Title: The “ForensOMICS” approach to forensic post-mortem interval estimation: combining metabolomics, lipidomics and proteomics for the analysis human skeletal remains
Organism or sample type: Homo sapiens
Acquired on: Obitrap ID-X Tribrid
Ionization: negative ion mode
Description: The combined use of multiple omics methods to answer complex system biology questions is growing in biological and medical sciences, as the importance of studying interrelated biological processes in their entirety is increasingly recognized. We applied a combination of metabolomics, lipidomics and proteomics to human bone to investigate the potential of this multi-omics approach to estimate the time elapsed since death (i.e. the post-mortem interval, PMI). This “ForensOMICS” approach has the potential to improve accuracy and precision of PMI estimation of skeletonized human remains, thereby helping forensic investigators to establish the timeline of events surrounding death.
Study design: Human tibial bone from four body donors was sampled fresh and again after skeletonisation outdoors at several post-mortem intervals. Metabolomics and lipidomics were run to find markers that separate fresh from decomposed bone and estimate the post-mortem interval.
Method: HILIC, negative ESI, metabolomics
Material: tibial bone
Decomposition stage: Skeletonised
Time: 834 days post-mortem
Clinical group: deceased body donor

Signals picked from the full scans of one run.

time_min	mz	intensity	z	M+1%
4.44	1066.635	7.0e4	1	101
4.44	1079.651	6.4e4	1	78
4.44	525.346	3.0e4	-	-
4.44	1093.656	2.8e4	-	-
4.45	903.548	4.7e4	1	66
4.45	1033.785	3.4e4	-	-
4.46	559.344	1.3e5	-	-
4.46	1075.651	7.8e4	1	85
4.46	377.294	5.4e4	-	-
4.46	701.474	3.4e4	1	56
4.46	1090.683	3.0e4	-	-
4.46	1189.641	3.0e4	1	93
4.47	1065.635	9.9e4	-	-
4.47	790.575	5.1e4	-	-
4.47	1063.653	3.9e4	1	79
4.47	1041.602	3.5e4	-	-
4.47	451.414	3.3e4	-	-
4.47	1111.644	3.1e4	1	62
4.47	469.911	2.9e4	-	-
4.48	665.497	1.4e5	1	51
4.48	580.471	5.2e4	-	-
4.48	1137.658	2.8e4	-	-
4.50	487.331	3.4e4	-	-
4.51	953.209	3.1e4	1	86
4.52	1029.208	3.5e4	1	80
4.52	653.454	3.2e4	-	-
4.52	511.367	3.2e4	1	40
4.53	536.503	1.0e5	1	39
4.53	656.883	4.6e4	-	-
4.53	398.370	3.7e4	-	-
4.53	497.398	3.6e4	-	-
4.53	556.467	3.6e4	1	46
4.53	539.477	3.2e4	-	-
4.53	684.423	2.9e4	-	-
4.54	539.466	3.6e4	-	-
4.56	588.836	5.4e4	-	-
4.57	370.159	3.0e4	-	-
4.58	575.433	3.3e4	-	-
4.58	367.085	3.1e4	-	-
4.58	1101.636	2.8e4	-	-
4.59	789.571	1.1e5	-	-
4.59	779.543	7.6e4	-	-
4.59	728.515	6.1e4	-	-
4.59	729.510	4.7e4	1	45
4.59	656.823	4.6e4	-	-
4.59	739.546	2.9e4	-	-
4.60	644.490	3.9e4	1	48
4.60	439.352	3.1e4	-	-
4.60	593.404	2.9e4	-	-
4.62	1113.636	7.6e4	1	66
4.62	412.121	6.7e4	-	-
4.62	1123.665	5.7e4	1	77
4.62	579.497	5.6e4	1	44
4.62	517.298	4.7e4	-	-
4.62	361.124	4.3e4	-	-
4.62	649.499	3.7e4	1	45
4.62	751.556	2.8e4	-	-
4.63	1039.619	7.2e4	1	66
4.63	523.325	3.2e4	-	-
4.63	692.853	2.9e4	-	-
4.64	473.362	5.6e4	1	28
4.64	1135.702	3.5e4	-	-
4.65	619.307	1.0e5	1	44
4.65	562.518	5.8e4	1	52
4.66	559.518	6.9e4	1	42
4.66	1035.703	6.1e4	1	69
4.66	522.320	6.0e4	-	-
4.68	1025.674	3.4e4	1	96
4.70	602.480	4.8e4	1	42
4.71	445.305	1.6e5	1	27
4.71	542.292	7.5e4	-	-
4.71	418.286	4.8e4	-	-
4.71	1009.688	3.4e4	1	47
4.72	1089.680	1.1e5	1	73
4.72	420.904	2.8e4	-	-
4.73	1063.663	1.5e5	1	73
4.73	1177.642	1.0e5	1	68
4.73	1106.671	5.6e4	1	56
4.73	496.303	4.8e4	-	-
4.74	543.300	3.6e4	-	-
4.74	497.352	3.4e4	1	46
4.75	560.347	5.1e4	-	-
4.75	715.489	4.8e4	1	48
4.75	742.508	2.9e4	-	-
4.76	605.440	4.6e4	-	-
4.77	461.304	4.1e4	1	33
4.79	1119.715	3.1e4	-	-
4.81	741.527	1.4e5	1	34
4.81	865.533	1.2e5	1	54
4.81	819.542	6.1e4	-	-
4.84	768.546	1.5e5	1	55
4.84	744.528	2.8e4	-	-
4.84	727.387	2.8e4	-	-
4.85	891.548	1.4e5	1	60
4.85	1137.681	7.9e4	-	-
4.85	794.562	7.2e4	1	44
4.85	581.503	5.7e4	1	43
4.85	845.559	5.6e4	-	-
4.85	816.583	3.5e4	1	55
4.85	731.329	3.1e4	-	-
